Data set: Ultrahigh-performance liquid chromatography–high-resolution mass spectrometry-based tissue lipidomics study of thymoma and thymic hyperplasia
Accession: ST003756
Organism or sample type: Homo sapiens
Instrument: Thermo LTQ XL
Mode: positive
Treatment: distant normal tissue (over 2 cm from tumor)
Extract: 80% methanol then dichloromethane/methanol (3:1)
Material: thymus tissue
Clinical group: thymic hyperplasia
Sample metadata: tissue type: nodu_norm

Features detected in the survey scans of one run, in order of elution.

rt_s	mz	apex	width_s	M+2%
511	760.446	2.7e4	25	-
511	794.571	2.7e4	22	-
511	848.556	2.0e4	19	-
511	844.536	1.4e4	27	-
511	761.397	8.9e3	12	-
512	760.680	3.8e4	24	-
512	760.463	3.1e4	22	-
512	760.746	2.6e4	29	-
512	760.764	2.2e4	20	-
512	763.612	2.2e4	4	-
512	760.376	1.6e4	24	-
512	812.583	1.5e4	20	-
512	811.509	1.1e4	15	-
512	761.805	9.9e3	9	-
512	760.910	9.2e3	5	-
512	761.496	2.6e4	13	-
512	761.512	2.6e4	10	-
512	810.465	2.0e4	5	-
512	761.694	1.8e4	8	-
512	810.417	1.3e4	6	-
512	122.096	9.3e3	16	-
512	760.289	9.0e3	10	-
512	760.950	8.9e3	5	-
513	810.667	5.2e4	19	-
513	810.545	5.1e4	23	-
513	200.108	3.0e4	4	-
513	810.702	2.1e4	21	-
513	811.534	1.9e4	12	-
513	760.823	1.4e4	15	-
513	849.560	1.3e4	14	-
514	832.581	3.9e4	21	-
514	818.604	1.6e4	11	-
514	732.554	1.5e4	17	-
514	760.333	1.1e4	7	-
514	238.145	9.7e3	8	-
514	358.368	9.7e3	6	-
514	142.026	8.2e3	11	-
515	810.466	1.4e4	6	-
515	125.107	8.6e3	17	-
516	838.621	6.1e4	23	-
516	760.466	2.0e4	7	-
516	760.449	1.9e4	7	-
516	762.556	1.4e4	8	-
516	422.303	1.2e4	10	-
516	810.759	1.2e4	15	-
516	760.378	1.2e4	4	-
516	810.782	1.1e4	10	-
516	1143.925	8.4e3	12	-
517	810.730	1.7e4	19	-
517	757.643	1.4e4	7	-
517	812.650	1.3e4	9	-
517	906.592	1.0e4	11	-
518	810.677	4.9e4	24	-
518	811.573	3.1e4	9	-
518	810.690	2.5e4	15	-
518	760.488	2.1e4	6	-
518	810.797	1.2e4	6	-
518	382.331	1.2e4	20	-
518	735.631	1.1e4	6	-
519	734.541	3.4e4	7	-
519	862.630	1.8e4	9	-
519	772.548	1.2e4	21	-
519	214.090	1.2e4	36	-
519	819.608	8.4e3	7	-
520	811.647	3.7e4	8	-
520	782.606	2.1e4	19	-
520	746.571	1.4e4	32	-
520	706.594	9.2e3	20	-
520	187.126	8.9e3	13	-
520	700.567	7.5e3	5	-
520	582.593	5.6e4	9	-
520	412.378	9.6e3	5	-
521	736.595	1.2e4	4	-
522	338.332	1.1e4	18	-
522	757.558	8.7e3	14	-
523	787.649	6.0e4	9	-
523	810.648	5.6e4	26	-
523	116.070	2.6e4	8	-
523	786.759	2.0e4	9	-
524	786.384	1.9e4	8	-
524	238.144	1.7e4	3	-
524	786.199	1.2e4	20	-
524	786.111	1.1e4	4	-
524	747.574	9.4e3	22	-
524	198.154	8.6e3	6	-
525	789.627	4.1e4	32	-
525	761.562	2.9e4	12	-
525	786.842	1.9e4	16	-
525	1170.943	1.2e4	17	-
525	384.336	8.3e3	13	-
526	786.521	5.6e4	5	-
526	786.462	4.0e4	7	-
526	786.787	3.1e4	12	-
526	200.112	2.8e4	5	-
526	786.355	2.1e4	26	-
526	786.912	1.5e4	8	-
526	786.230	1.2e4	16	-
526	787.323	1.0e4	29	-
526	787.022	8.8e3	7	-
526	806.577	7.8e3	19	-
527	196.653	5.1e4	30	-
527	785.599	2.0e4	15	-
527	786.294	2.0e4	11	-
527	787.426	1.9e4	6	-
527	692.522	1.8e4	23	-
527	798.091	1.6e4	18	-
527	787.396	1.4e4	16	-
527	788.716	1.3e4	12	-
527	822.082	1.3e4	5	-
527	787.880	1.1e4	21	-
528	824.554	3.6e4	34	-
528	786.809	2.4e4	15	-
528	196.904	2.3e4	30	-
528	786.374	2.1e4	10	-
528	786.347	1.8e4	12	-
528	787.839	1.5e4	6	-
528	786.216	1.5e4	24	-
528	789.496	1.1e4	9	-
528	787.038	1.1e4	15	-
528	874.573	1.1e4	20	-
528	793.049	1.0e4	22	-
528	780.237	9.8e3	27	-
528	854.573	9.4e3	11	-
528	786.193	9.3e3	10	-
528	786.071	8.9e3	9	-
528	788.921	8.8e3	7	-
528	241.500	8.2e3	12	-
528	760.745	7.9e3	8	-
528	787.535	5.0e4	15	-
528	760.647	3.2e4	12	-
528	786.386	2.6e4	18	-
528	902.568	2.6e4	13	-
528	786.825	2.5e4	15	-
528	196.778	1.7e4	25	-
528	786.361	1.7e4	21	-
528	805.573	1.7e4	18	-
528	786.334	1.6e4	24	-
528	870.551	1.6e4	28	-
528	786.258	1.4e4	24	-
528	786.148	1.4e4	12	-
528	810.527	1.3e4	5	-
528	193.360	9.2e3	24	-
528	332.332	7.5e3	11	-
529	786.971	1.3e4	9	-
529	789.588	1.2e4	8	-
529	902.582	1.1e4	7	-
529	761.544	1.1e4	10	-
529	786.208	9.3e3	6	-
529	821.583	8.3e3	9	-
530	786.481	4.6e4	21	-
530	786.306	2.0e4	11	-
530	787.731	1.9e4	26	-
530	789.173	1.5e4	21	-
530	412.777	1.3e4	19	-
530	618.237	1.1e4	12	-
530	791.612	1.1e4	10	-
530	198.320	9.6e3	23	-
530	788.754	9.3e3	6	-
530	788.852	8.9e3	12	-
530	837.549	8.0e3	17	-
531	786.510	5.5e4	19	21
531	787.658	4.7e4	19	-
531	787.511	2.7e4	23	-
531	200.105	2.4e4	7	-
531	1169.938	1.4e4	17	-
531	788.697	1.3e4	12	-
531	283.839	7.7e3	6	-
532	786.521	5.6e4	12	21
532	788.645	3.4e4	15	-
532	787.787	1.9e4	24	-
532	786.874	1.7e4	12	-
532	786.250	1.5e4	13	-
532	786.950	1.3e4	11	-
532	788.691	1.2e4	12	-
532	315.429	1.0e4	24	-
532	735.602	1.0e4	6	-
532	796.604	8.5e3	6	-
532	200.102	7.6e3	7	-
533	786.447	3.8e4	19	-
533	764.560	3.0e4	15	-
533	789.560	2.5e4	15	-
533	786.283	2.0e4	16	-
533	787.774	1.4e4	19	-
533	811.632	1.3e4	6	-
533	786.939	1.3e4	12	-
533	787.913	1.2e4	25	-
533	729.607	1.0e4	14	-
533	339.345	1.0e4	11	-
534	786.434	2.3e4	21	-
534	824.568	1.2e4	11	-
534	786.265	9.9e3	17	-
535	786.833	1.8e4	19	-
535	788.429	7.9e3	12	-
536	786.987	1.2e4	4	-
536	577.497	1.1e4	12	-
536	413.279	8.7e3	12	-
536	842.580	2.9e4	28	-
536	787.811	1.7e4	12	-
536	788.678	1.2e4	19	-
537	786.703	6.0e4	30	16
